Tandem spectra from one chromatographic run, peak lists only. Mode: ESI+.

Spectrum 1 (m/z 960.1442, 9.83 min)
81.0306=4%,
87.0444=20%,
145.0858=2%,
203.1297=3%,
229.1409=3%,
233.1738=2%,
255.1538=2%,
258.1606=2%,
287.6918=2%,
337.1065=2%,
908.1285=2%,
936.6536=8%,
937.1478=10%,
937.6448=4%,
955.7153=2%,
956.1891=2%,
956.6812=3%,
956.7161=3%,
957.1675=42%,
957.6649=39%,
958.1729=36%,
960.1448=100%

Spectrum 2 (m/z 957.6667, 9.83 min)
81.0312=9%,
87.0431=46%,
88.0474=6%,
117.0918=14%,
175.1320=8%,
200.1264=6%,
203.1289=15%,
261.1663=7%,
341.1839=6%,
349.2618=8%,
563.3744=6%,
874.1268=6%,
908.1276=9%,
908.6566=6%,
936.6401=16%,
937.1393=31%,
937.6408=24%,
938.1475=8%,
954.6942=34%,
955.1926=13%,
955.7093=18%,
957.6663=100%

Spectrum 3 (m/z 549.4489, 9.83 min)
83.0856=4%,
101.0560=4%,
123.0410=6%,
147.0845=3%,
154.0934=3%,
189.1645=4%,
203.1287=4%,
210.9413=5%,
228.1969=5%,
277.1328=4%,
283.2447=5%,
297.2762=4%,
298.3562=4%,
299.3476=3%,
307.1556=3%,
337.1099=5%,
386.2505=3%,
536.9919=3%,
546.5031=5%,
547.3787=5%,
547.4334=3%,
549.4473=100%

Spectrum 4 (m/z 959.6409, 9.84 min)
81.0321=3%,
87.0435=16%,
117.0925=4%,
145.0838=2%,
175.1298=2%,
203.1286=3%,
258.1631=2%,
329.1858=1%,
399.2327=2%,
475.3014=1%,
936.6362=5%,
937.1423=9%,
937.6375=5%,
938.1646=3%,
955.1861=2%,
955.6842=6%,
956.2013=4%,
956.7186=3%,
957.1600=34%,
957.6653=46%,
958.0135=2%,
959.6427=100%

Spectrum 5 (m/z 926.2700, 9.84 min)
223.0632=13%,
225.0411=20%,
283.0278=13%,
285.0092=19%,
299.0627=54%,
300.0623=17%,
355.0720=62%,
356.0732=26%,
357.0687=14%,
359.0286=30%,
360.0244=13%,
371.1012=60%,
372.1012=18%,
373.0976=16%,
429.0876=17%,
430.0920=18%,
445.1195=25%,
447.1154=15%,
790.0016=16%,
922.0091=100%,
923.0148=41%,
926.2678=15%

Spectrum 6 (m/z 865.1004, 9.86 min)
101.0966=10%,
117.0865=7%,
157.1220=16%,
215.1656=6%,
233.1753=9%,
291.2192=11%,
293.2070=8%,
311.7255=9%,
603.4105=8%,
759.5214=7%,
784.2233=6%,
785.5220=9%,
786.5599=7%,
802.0718=6%,
845.5910=7%,
860.9333=12%,
861.2536=19%,
862.1242=40%,
862.6211=35%,
863.1172=24%,
863.5845=26%,
865.1039=100%

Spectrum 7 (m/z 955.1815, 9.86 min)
81.0327=9%,
87.0449=100%,
88.0463=11%,
145.0861=13%,
157.1252=10%,
200.1265=12%,
203.1289=45%,
233.1794=11%,
261.1680=10%,
284.7083=10%,
313.2020=12%,
475.2823=10%,
573.3619=9%,
649.4105=10%,
793.5298=11%,
841.9284=14%,
881.5706=13%,
907.6091=10%,
936.6392=37%,
937.1326=53%,
937.6381=14%,
952.6440=10%

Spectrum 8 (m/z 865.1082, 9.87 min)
81.0306=6%,
99.0819=14%,
157.1240=17%,
175.1339=17%,
206.1293=6%,
233.1755=6%,
337.0994=8%,
407.3020=6%,
807.6166=6%,
841.5864=8%,
841.8907=7%,
860.9147=13%,
861.5831=9%,
861.6380=7%,
861.9161=7%,
862.1158=33%,
862.2657=7%,
862.6289=21%,
862.7375=6%,
863.1354=9%,
863.5874=17%,
865.1078=100%

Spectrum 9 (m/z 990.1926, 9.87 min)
81.0302=6%,
87.0399=6%,
115.0769=9%,
117.0921=7%,
180.1353=5%,
186.1239=7%,
233.1670=9%,
252.8752=5%,
284.7177=6%,
345.1454=5%,
562.3731=6%,
841.9269=5%,
954.7753=5%,
960.1122=8%,
960.6689=5%,
986.1759=7%,
986.7001=8%,
987.2131=27%,
987.7032=21%,
988.2009=30%,
988.6837=27%,
990.1909=100%

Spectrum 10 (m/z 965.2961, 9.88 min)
87.0406=10%,
117.0907=22%,
175.1355=24%,
203.1275=11%,
337.1044=13%,
349.2529=11%,
359.0328=9%,
371.1091=8%,
429.0959=13%,
527.3496=10%,
937.6246=9%,
938.1450=13%,
960.6518=83%,
960.8107=8%,
961.0934=23%,
961.1540=95%,
961.5446=10%,
961.6621=100%,
962.1738=50%,
962.6681=24%,
963.1573=10%,
963.6520=17%

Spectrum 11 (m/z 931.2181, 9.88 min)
224.0695=34%,
225.0414=59%,
226.0411=36%,
285.0132=40%,
299.0595=59%,
300.0672=46%,
301.0606=59%,
355.0702=68%,
356.0721=58%,
357.0656=77%,
359.0254=41%,
360.0315=35%,
361.0296=39%,
371.1021=48%,
372.0993=52%,
373.0988=100%,
374.1018=52%,
447.1227=38%,
928.2698=46%,
928.6521=34%,
929.2282=89%,
931.2241=93%

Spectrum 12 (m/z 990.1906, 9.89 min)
81.0323=6%,
117.0889=10%,
175.1308=8%,
186.1308=5%,
233.1740=7%,
234.1822=5%,
255.1576=5%,
337.1023=4%,
371.2413=5%,
429.2722=4%,
505.3494=4%,
677.5125=4%,
938.9901=5%,
960.1851=7%,
983.3558=4%,
987.2076=17%,
987.6097=5%,
987.7028=20%,
988.2272=20%,
988.5790=5%,
988.6841=28%,
990.1863=100%

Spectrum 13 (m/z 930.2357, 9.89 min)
225.0447=48%,
285.0100=54%,
286.0106=36%,
299.0622=91%,
300.0579=35%,
301.0611=58%,
355.0688=90%,
356.0738=59%,
357.0697=80%,
358.0664=35%,
359.0286=56%,
360.0276=58%,
361.0247=53%,
371.1027=100%,
372.1039=76%,
373.1010=77%,
429.0881=32%,
431.0876=34%,
446.1207=44%,
447.1181=55%,
927.2689=45%,
930.2351=49%

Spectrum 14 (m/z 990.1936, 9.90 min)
99.0808=3%,
117.0896=5%,
175.1329=7%,
186.1257=4%,
203.1281=3%,
258.1698=5%,
313.2004=3%,
314.2017=3%,
320.1986=2%,
903.1210=2%,
960.6408=2%,
986.1871=5%,
986.6207=3%,
986.6909=4%,
987.2144=25%,
987.7088=32%,
987.8868=3%,
988.1431=3%,
988.2184=16%,
988.6074=3%,
988.6663=11%,
990.1928=100%

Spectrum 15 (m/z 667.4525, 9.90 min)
81.0304=8%,
87.0455=18%,
99.0818=8%,
117.0927=11%,
175.1343=8%,
215.1461=10%,
233.1804=9%,
248.1675=7%,
273.1862=11%,
286.8588=9%,
291.2217=9%,
302.2043=7%,
313.1933=8%,
331.1969=7%,
337.1071=7%,
387.2460=17%,
466.0463=6%,
648.7394=6%,
664.4618=10%,
665.4293=9%,
665.5072=9%,
667.4576=100%

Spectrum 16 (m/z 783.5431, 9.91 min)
99.0816=16%,
108.0867=11%,
117.0919=19%,
157.1216=10%,
175.1350=9%,
233.1790=10%,
306.1992=9%,
389.2540=11%,
409.2749=10%,
437.2822=10%,
447.2943=19%,
496.3323=14%,
563.3733=9%,
621.4279=11%,
699.4913=14%,
737.5020=11%,
779.5087=14%,
780.5381=11%,
780.5834=10%,
780.9007=9%,
781.8742=31%,
783.5403=100%

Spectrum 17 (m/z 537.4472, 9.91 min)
87.0432=4%,
163.0998=3%,
206.9155=3%,
243.2013=4%,
254.2483=3%,
279.2361=3%,
281.2997=14%,
282.2807=100%,
283.2828=18%,
284.3326=4%,
285.2993=3%,
299.3051=24%,
300.3020=7%,
318.8004=4%,
337.1100=4%,
356.0592=3%,
369.2249=3%,
371.0681=3%,
497.5260=3%,
519.5216=3%,
535.3096=5%,
537.4520=61%

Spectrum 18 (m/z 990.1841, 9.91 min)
81.0305=3%,
87.0472=4%,
117.0911=13%,
175.1309=3%,
224.8985=2%,
233.1795=6%,
313.1918=4%,
507.3735=2%,
661.4571=2%,
673.4276=2%,
821.5330=2%,
917.1400=2%,
952.6766=2%,
979.1971=3%,
979.6967=3%,
986.1904=4%,
986.7028=4%,
987.1183=5%,
987.2083=29%,
987.7148=32%,
988.2144=24%,
990.1902=100%

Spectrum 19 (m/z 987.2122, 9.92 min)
87.0417=10%,
99.0799=10%,
117.0897=31%,
175.1334=30%,
176.1372=12%,
215.1428=9%,
233.1767=9%,
234.1731=7%,
291.2160=10%,
313.1955=13%,
359.0200=8%,
738.5018=7%,
785.5090=8%,
815.0488=7%,
901.5897=14%,
903.1180=9%,
983.6563=13%,
984.2067=15%,
984.6534=9%,
984.7246=23%,
985.2259=20%,
987.2067=100%

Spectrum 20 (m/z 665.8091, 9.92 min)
87.0474=26%,
101.0732=38%,
117.0889=99%,
175.1353=100%,
186.1252=33%,
203.1336=30%,
215.1455=35%,
233.1755=33%,
244.1650=26%,
311.2898=54%,
383.3994=30%,
400.2543=33%,
495.2876=26%,
497.3845=44%,
609.8096=27%,
621.4241=26%,
660.4628=35%,
663.3717=26%,
663.4689=81%,
665.7999=26%

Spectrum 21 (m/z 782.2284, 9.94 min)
87.0432=33%,
99.0805=40%,
117.0913=35%,
175.1333=36%,
215.1518=41%,
233.1781=21%,
331.2103=22%,
337.0993=20%,
344.9037=24%,
467.3062=20%,
554.3743=43%,
621.4131=28%,
622.4233=20%,
737.4959=38%,
777.2114=24%,
778.6685=23%,
779.5076=23%,
779.5515=32%,
780.2433=28%,
780.5435=23%,
780.5883=29%,
782.2223=100%

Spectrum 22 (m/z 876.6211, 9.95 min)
99.0801=44%,
132.9891=17%,
176.1338=24%,
282.9308=18%,
302.1870=24%,
409.2604=27%,
411.2727=19%,
429.3071=23%,
451.0454=22%,
534.2485=20%,
563.2373=20%,
594.2809=43%,
638.5443=20%,
711.5349=21%,
855.5948=49%,
857.5818=27%,
858.5978=18%,
872.5931=58%,
873.0845=53%,
873.5902=92%,
874.1046=100%,
874.5975=61%

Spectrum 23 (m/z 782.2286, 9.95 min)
87.0446=39%,
101.0972=27%,
115.0739=19%,
117.0942=29%,
175.1368=22%,
186.1239=31%,
291.2177=24%,
344.9004=21%,
380.2454=27%,
409.2684=32%,
447.2900=33%,
505.3338=23%,
525.3498=37%,
554.3729=29%,
554.8779=18%,
621.4145=27%,
679.4528=30%,
737.5020=24%,
779.4495=22%,
779.5158=43%,
780.5349=31%,
782.2294=100%

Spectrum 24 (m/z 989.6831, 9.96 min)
87.0445=6%,
115.0735=3%,
117.0906=5%,
175.1343=5%,
203.1295=2%,
215.1445=2%,
233.1770=3%,
313.2029=3%,
447.3040=3%,
487.3246=2%,
739.4824=2%,
965.6617=3%,
966.1709=2%,
985.7408=3%,
986.1833=10%,
986.2563=3%,
986.6852=19%,
986.9427=2%,
987.2089=36%,
987.5566=2%,
987.7115=31%,
989.6837=100%

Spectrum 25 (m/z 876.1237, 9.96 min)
99.0797=31%,
157.1218=67%,
215.1645=19%,
244.1635=17%,
322.2265=26%,
371.2383=16%,
445.2740=14%,
496.3417=18%,
533.2599=19%,
534.2531=16%,
594.2795=34%,
844.5920=25%,
855.5872=15%,
856.0899=18%,
871.5676=15%,
872.5674=56%,
873.0861=68%,
873.5909=78%,
874.0280=19%,
874.1093=100%,
874.3378=16%,
876.1261=94%

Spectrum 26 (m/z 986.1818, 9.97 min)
87.0431=51%,
101.0976=8%,
115.0673=7%,
117.0919=44%,
117.8573=7%,
157.1205=14%,
175.1321=23%,
203.1275=15%,
233.1751=16%,
429.2938=9%,
786.4886=7%,
795.5477=8%,
942.6536=11%,
965.6788=12%,
966.0992=7%,
966.1612=12%,
966.6506=12%,
982.7070=11%,
983.1692=8%,
983.7122=30%,
984.2119=35%,
986.1888=100%

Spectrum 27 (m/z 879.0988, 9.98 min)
87.0422=12%,
101.0932=8%,
117.0936=6%,
157.1233=13%,
175.1337=17%,
177.1173=6%,
233.1734=12%,
291.2169=7%,
337.0996=9%,
355.2471=6%,
358.9887=7%,
623.9346=6%,
795.0367=6%,
809.4457=6%,
855.6098=10%,
856.1017=9%,
856.6047=6%,
876.1226=29%,
876.6192=46%,
877.1220=39%,
877.5419=8%,
879.1048=100%

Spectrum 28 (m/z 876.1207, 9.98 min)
99.0798=27%,
157.1236=28%,
233.1758=11%,
251.1868=10%,
445.2785=11%,
528.0432=10%,
534.2610=14%,
565.4215=10%,
593.2961=12%,
594.2764=31%,
595.2853=11%,
702.2634=14%,
855.5776=15%,
858.5324=12%,
872.5857=100%,
873.0232=11%,
873.0835=92%,
873.5188=17%,
873.5926=95%,
874.1089=47%,
874.6147=28%,
876.1177=90%

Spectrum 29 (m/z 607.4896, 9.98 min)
127.1405=4%,
161.1334=4%,
214.1585=5%,
268.3035=4%,
282.2826=7%,
297.2923=6%,
299.0591=4%,
310.3083=4%,
311.3139=5%,
327.0348=4%,
337.1073=6%,
397.3983=4%,
429.3371=6%,
440.1040=4%,
505.4223=5%,
604.4173=10%,
604.5318=5%,
605.3250=5%,
605.3972=16%,
605.4357=8%,
605.5389=5%,
607.4945=100%

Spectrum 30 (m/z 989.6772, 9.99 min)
81.0310=3%,
87.0425=8%,
99.0791=2%,
117.0911=2%,
175.1331=6%,
203.1253=4%,
233.1796=3%,
261.1736=2%,
316.2012=2%,
911.6208=2%,
965.6500=4%,
966.1466=4%,
966.6570=2%,
985.7258=2%,
985.7645=2%,
986.1840=27%,
986.5874=2%,
986.6812=37%,
987.0829=3%,
987.2023=39%,
987.7069=40%,
989.6763=100%

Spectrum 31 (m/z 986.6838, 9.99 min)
81.0313=12%,
87.0450=59%,
99.0822=11%,
117.0922=27%,
175.1328=17%,
203.1127=8%,
203.1257=9%,
233.1765=22%,
273.1889=8%,
371.2380=11%,
476.2990=8%,
631.4107=9%,
707.4611=8%,
937.6270=9%,
965.6713=13%,
966.1525=18%,
966.6644=16%,
983.7067=35%,
984.1989=11%,
984.2527=10%,
984.7155=27%,
986.6834=100%

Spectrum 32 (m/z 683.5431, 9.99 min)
101.0708=6%,
117.0919=7%,
190.9008=5%,
233.1912=6%,
286.8529=5%,
310.3211=5%,
337.1029=14%,
338.0700=8%,
338.1084=14%,
365.1312=21%,
366.1353=20%,
367.1495=6%,
496.2685=4%,
626.0408=4%,
663.4728=8%,
680.4792=5%,
681.4583=7%,
681.5359=6%,
681.6396=5%,
681.7748=6%,
681.9513=4%,
683.5422=100%

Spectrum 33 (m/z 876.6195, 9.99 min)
99.0794=21%,
157.1269=24%,
175.1297=22%,
177.1164=41%,
301.2392=22%,
337.1059=18%,
429.2792=25%,
534.2549=24%,
535.2652=18%,
594.2689=43%,
826.5606=25%,
855.5941=31%,
856.0721=35%,
856.1201=17%,
871.6978=33%,
872.5669=96%,
873.0703=100%,
873.5365=32%,
873.5900=61%,
874.0941=79%,
874.6185=66%,
874.6598=52%

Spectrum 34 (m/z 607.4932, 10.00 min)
81.0491=10%,
101.0719=15%,
157.1214=13%,
164.9252=8%,
167.0296=9%,
200.1179=8%,
272.9345=8%,
281.2928=8%,
316.6800=10%,
395.7897=14%,
442.2104=8%,
518.7043=9%,
533.3194=8%,
571.6917=10%,
597.1290=8%,
604.3996=18%,
604.4717=21%,
605.3725=14%,
605.4115=21%,
605.4467=17%,
605.4985=8%,
607.4911=100%

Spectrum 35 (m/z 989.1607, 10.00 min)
87.0442=18%,
99.0789=2%,
117.0918=5%,
175.1324=5%,
203.1234=4%,
233.1778=2%,
341.1933=4%,
475.2859=2%,
965.6559=4%,
966.1716=4%,
966.6645=4%,
967.6667=2%,
984.7089=4%,
985.1520=2%,
985.2394=7%,
985.7278=3%,
986.1856=34%,
986.5558=2%,
986.6860=44%,
986.8249=2%,
987.1983=46%,
989.1641=100%

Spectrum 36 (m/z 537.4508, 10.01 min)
81.0705=5%,
97.1014=3%,
107.9675=4%,
109.1001=4%,
123.0773=4%,
132.9870=7%,
180.1053=4%,
181.0491=5%,
252.1373=5%,
261.1106=5%,
281.2966=20%,
282.2793=100%,
283.2855=21%,
299.3095=19%,
337.0941=5%,
354.9835=4%,
362.8338=7%,
471.2938=4%,
518.4927=4%,
534.5389=4%,
535.3014=4%,
537.4491=88%

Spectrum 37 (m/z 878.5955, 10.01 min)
99.0802=21%,
101.0949=10%,
106.9681=6%,
115.0774=6%,
146.1314=6%,
157.1195=12%,
233.1783=6%,
285.8238=8%,
365.1482=8%,
371.2283=8%,
522.3743=8%,
560.5234=7%,
856.5964=13%,
874.6098=13%,
875.1132=19%,
875.2653=7%,
875.6760=9%,
875.7188=8%,
876.1193=41%,
876.2659=8%,
876.6181=57%,
878.5948=100%

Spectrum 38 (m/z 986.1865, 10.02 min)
81.0314=13%,
87.0450=74%,
99.0807=6%,
101.0947=8%,
117.0920=14%,
157.1196=8%,
175.1341=15%,
200.1248=7%,
203.1300=7%,
204.1327=6%,
233.1755=11%,
389.2562=6%,
429.2800=6%,
545.3687=5%,
939.6279=7%,
965.6627=18%,
966.1428=13%,
966.6678=9%,
967.1503=5%,
983.7089=20%,
984.2156=25%,
986.1844=100%

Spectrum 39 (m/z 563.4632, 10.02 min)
209.1143=10%,
226.9658=9%,
237.1160=9%,
258.9088=6%,
267.1721=13%,
282.2805=55%,
283.2909=21%,
299.3084=19%,
309.0471=6%,
309.3300=13%,
310.3088=95%,
311.3112=12%,
337.1099=16%,
515.3082=24%,
516.3289=11%,
560.3813=18%,
560.5179=32%,
561.2614=10%,
561.3253=100%,
561.3961=15%,
561.5366=12%,
563.4637=62%

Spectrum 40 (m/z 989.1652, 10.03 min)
81.0308=2%,
87.0432=11%,
88.0478=2%,
117.0907=3%,
145.0853=2%,
175.1323=5%,
200.1225=3%,
203.1260=3%,
233.1709=2%,
533.3370=2%,
965.6597=2%,
966.1608=6%,
966.6697=4%,
967.1572=2%,
984.7230=5%,
985.2354=4%,
985.7353=3%,
986.0850=2%,
986.1855=42%,
986.6847=49%,
987.1948=35%,
989.1652=100%

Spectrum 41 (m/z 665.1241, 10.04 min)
87.0432=85%,
99.0830=35%,
117.0918=78%,
175.1341=100%,
203.1298=54%,
215.1541=31%,
233.1777=35%,
247.8281=35%,
255.1576=28%,
258.1687=30%,
261.1654=32%,
273.1798=50%,
331.7302=27%,
415.4957=34%,
439.1828=27%,
563.3643=29%,
612.4321=31%,
624.4678=30%,
663.0872=28%,
663.4625=81%

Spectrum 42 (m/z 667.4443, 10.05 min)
81.0300=11%,
87.0432=23%,
117.0923=11%,
157.1232=6%,
186.1239=13%,
200.1209=5%,
215.1467=6%,
233.1771=9%,
244.1644=5%,
247.8322=5%,
273.1877=8%,
286.8607=7%,
305.8743=5%,
325.2221=6%,
345.2426=6%,
365.1323=7%,
385.2355=6%,
621.4257=4%,
664.4606=8%,
665.4593=18%,
665.7965=12%,
667.4526=100%

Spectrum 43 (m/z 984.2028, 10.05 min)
81.0292=29%,
87.0432=100%,
99.0785=9%,
115.0724=11%,
117.0899=52%,
145.0843=11%,
175.1315=21%,
203.1262=37%,
233.1777=14%,
255.1622=10%,
261.1726=13%,
316.2106=15%,
316.7171=9%,
372.2429=14%,
707.4489=19%,
765.4972=12%,
965.6679=36%,
966.1605=43%,
966.6641=21%,
967.1558=14%,
979.7086=9%,
984.2124=52%

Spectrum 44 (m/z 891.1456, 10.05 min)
87.0438=100%,
99.0793=33%,
115.1131=24%,
157.1201=37%,
159.1377=34%,
235.1651=58%,
243.1856=27%,
291.2164=29%,
305.8690=33%,
351.2465=27%,
389.2553=25%,
465.3456=24%,
506.3308=27%,
559.0080=30%,
841.9229=27%,
844.6683=25%,
846.8707=24%,
888.6119=35%,
888.6481=35%,
889.1636=49%,
889.6096=45%,
891.1514=89%

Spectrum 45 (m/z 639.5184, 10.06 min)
87.0427=4%,
99.0801=2%,
101.0724=2%,
200.1185=1%,
201.1273=2%,
203.1244=4%,
296.1895=1%,
323.1401=2%,
334.2872=2%,
337.1056=2%,
383.2778=2%,
442.1257=1%,
632.8580=2%,
635.5898=2%,
635.9682=2%,
636.5636=3%,
637.3706=2%,
637.5076=5%,
637.5865=2%,
637.6922=2%,
637.9316=2%,
639.5168=100%

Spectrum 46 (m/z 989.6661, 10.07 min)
87.0448=17%,
117.0860=2%,
157.1253=2%,
200.1224=4%,
203.1265=4%,
261.1705=2%,
341.1902=2%,
374.2472=2%,
417.2466=3%,
475.2859=3%,
591.3630=2%,
823.5501=2%,
882.5732=2%,
965.6605=7%,
966.1586=7%,
966.6744=4%,
986.0349=2%,
986.1815=35%,
986.6861=34%,
987.1909=38%,
987.7043=22%,
989.6754=100%

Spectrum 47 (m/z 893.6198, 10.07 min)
81.0310=10%,
87.0450=16%,
99.0786=14%,
157.1173=9%,
175.1315=11%,
177.1221=8%,
301.1957=7%,
349.2605=7%,
438.3147=7%,
448.3204=7%,
503.3125=10%,
553.3602=9%,
583.4276=7%,
590.3955=7%,
603.3970=7%,
677.6265=8%,
783.8575=7%,
823.5287=9%,
841.9203=8%,
891.1335=42%,
891.6420=40%,
893.6167=100%

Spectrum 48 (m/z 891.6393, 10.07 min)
81.0302=28%,
83.0869=23%,
87.0468=26%,
101.0938=23%,
117.0907=38%,
157.1192=44%,
175.1308=18%,
207.1479=23%,
242.2822=19%,
313.2060=21%,
365.1049=18%,
411.2733=39%,
429.2158=26%,
462.9537=21%,
581.4068=26%,
583.0046=18%,
723.5418=31%,
825.5539=18%,
871.2623=19%,
888.6558=29%,
889.6719=37%,
891.6475=100%

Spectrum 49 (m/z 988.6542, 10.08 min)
87.0428=19%,
88.0450=2%,
117.0909=5%,
157.1231=3%,
175.1322=7%,
203.1277=7%,
261.1703=2%,
650.4164=2%,
937.1556=2%,
943.6654=2%,
965.6537=8%,
966.1729=7%,
966.6653=5%,
967.6526=2%,
984.2130=3%,
985.2291=4%,
985.7128=3%,
985.7532=2%,
986.1211=2%,
986.1943=34%,
986.6870=42%,
988.6606=100%

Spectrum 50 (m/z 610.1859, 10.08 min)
91.0557=20%,
167.0558=44%,
221.0831=12%,
225.0475=16%,
239.0923=41%,
240.0950=10%,
270.9691=10%,
285.0210=12%,
299.0623=62%,
300.0632=14%,
304.0093=14%,
310.3100=15%,
355.0331=15%,
355.0685=100%,
356.0759=32%,
374.0831=21%,
420.9908=10%,
433.2970=27%,
577.1288=12%,
607.1841=11%,
607.4785=13%,
610.1841=70%

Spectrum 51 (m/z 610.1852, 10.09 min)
87.0432=37%,
117.0901=18%,
167.0552=26%,
239.0927=44%,
240.0964=16%,
241.1002=11%,
285.0075=15%,
299.0587=25%,
300.0633=13%,
344.9768=25%,
355.0695=100%,
356.0623=17%,
357.0674=33%,
358.0689=10%,
372.1019=13%,
373.0850=16%,
415.0283=13%,
568.9571=11%,
577.1218=18%,
607.4721=17%,
607.5269=13%,
610.1832=72%

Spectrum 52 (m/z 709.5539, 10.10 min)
101.0680=6%,
117.9588=3%,
130.0567=3%,
173.0086=3%,
251.1876=4%,
255.2365=5%,
317.2205=3%,
337.0764=4%,
338.1202=4%,
365.1376=100%,
366.1401=12%,
455.3016=3%,
487.8300=3%,
628.0186=4%,
638.4998=6%,
639.4694=4%,
668.1250=4%,
705.9268=4%,
706.4828=7%,
707.4865=12%,
707.5672=4%,
709.5594=84%

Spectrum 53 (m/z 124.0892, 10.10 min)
110.0849=1%,
124.0872=100%

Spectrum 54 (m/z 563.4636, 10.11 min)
95.0844=9%,
123.0356=8%,
161.0547=9%,
161.1310=8%,
281.2946=18%,
282.2817=69%,
283.2881=36%,
299.3013=12%,
310.3092=70%,
311.3115=19%,
327.3380=10%,
337.1112=21%,
347.1598=8%,
515.3187=22%,
560.3618=14%,
560.5214=58%,
560.8643=9%,
561.2087=15%,
561.3239=85%,
561.3992=34%,
561.5210=20%,
563.4631=100%

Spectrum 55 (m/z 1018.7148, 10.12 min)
87.0439=14%,
101.0723=5%,
175.1328=7%,
340.3901=5%,
432.3399=7%,
562.1979=5%,
802.2064=5%,
931.6243=6%,
988.6767=8%,
994.6717=9%,
995.1637=5%,
995.2363=5%,
1014.2248=5%,
1014.7481=6%,
1015.1757=6%,
1015.2281=14%,
1015.6855=10%,
1015.7299=13%,
1016.1837=15%,
1016.2281=20%,
1016.7277=47%,
1018.7065=100%

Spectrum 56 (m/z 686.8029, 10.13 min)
81.0303=12%,
117.0897=16%,
133.0854=6%,
157.1241=11%,
185.1151=6%,
190.8969=9%,
200.1242=10%,
215.1462=7%,
233.1686=7%,
245.1689=6%,
264.1916=7%,
273.1882=6%,
279.2027=8%,
303.1561=6%,
337.1124=8%,
403.2434=6%,
483.7689=6%,
683.4676=7%,
684.3942=6%,
684.4741=16%,
685.1353=13%,
686.8098=100%

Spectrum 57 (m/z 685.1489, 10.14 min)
81.0307=100%,
87.0445=92%,
101.0700=42%,
117.0941=93%,
175.1303=85%,
215.1464=77%,
233.1772=39%,
243.1619=56%,
244.1576=58%,
271.2330=48%,
305.8759=61%,
313.2011=60%,
343.2188=51%,
351.9756=34%,
371.2374=40%,
383.2715=36%,
387.2509=35%,
403.2526=41%,
612.9233=35%,
643.4498=35%,
680.4485=41%,
683.4490=60%

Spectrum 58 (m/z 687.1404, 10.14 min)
99.0844=8%,
117.0928=30%,
139.1466=9%,
159.1377=8%,
175.1270=11%,
244.1698=22%,
273.1779=17%,
296.3552=10%,
319.1897=8%,
352.8901=8%,
525.8616=11%,
605.8908=9%,
661.4677=10%,
679.4203=8%,
680.8194=9%,
682.9634=8%,
683.5641=9%,
684.4573=11%,
684.8031=15%,
685.4316=58%,
685.5264=9%,
687.1343=100%

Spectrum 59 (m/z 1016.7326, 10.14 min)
101.0951=22%,
117.0936=15%,
132.9847=14%,
142.9432=13%,
175.1347=21%,
233.1732=18%,
255.1585=19%,
669.4457=16%,
670.8941=14%,
737.5181=13%,
851.5301=24%,
908.6151=13%,
930.6295=13%,
939.0915=13%,
994.7017=13%,
995.6847=16%,
1013.7500=27%,
1013.7778=29%,
1014.2119=16%,
1014.2733=25%,
1015.1788=32%,
1016.7300=100%

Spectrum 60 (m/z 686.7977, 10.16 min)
81.0314=18%,
87.0426=18%,
117.0920=25%,
133.0880=12%,
175.1324=14%,
200.1169=9%,
203.1309=10%,
215.1405=22%,
224.1034=9%,
273.1872=20%,
325.2095=11%,
344.9059=10%,
364.2552=8%,
371.2471=12%,
617.3770=12%,
683.6364=9%,
683.8179=14%,
684.5020=10%,
684.8086=9%,
684.9755=18%,
685.1562=26%,
686.8021=100%

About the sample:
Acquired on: maXis
Run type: blank
Project: Danone fermentation study
Tags: fecal, fermentation, fermented foods
Repository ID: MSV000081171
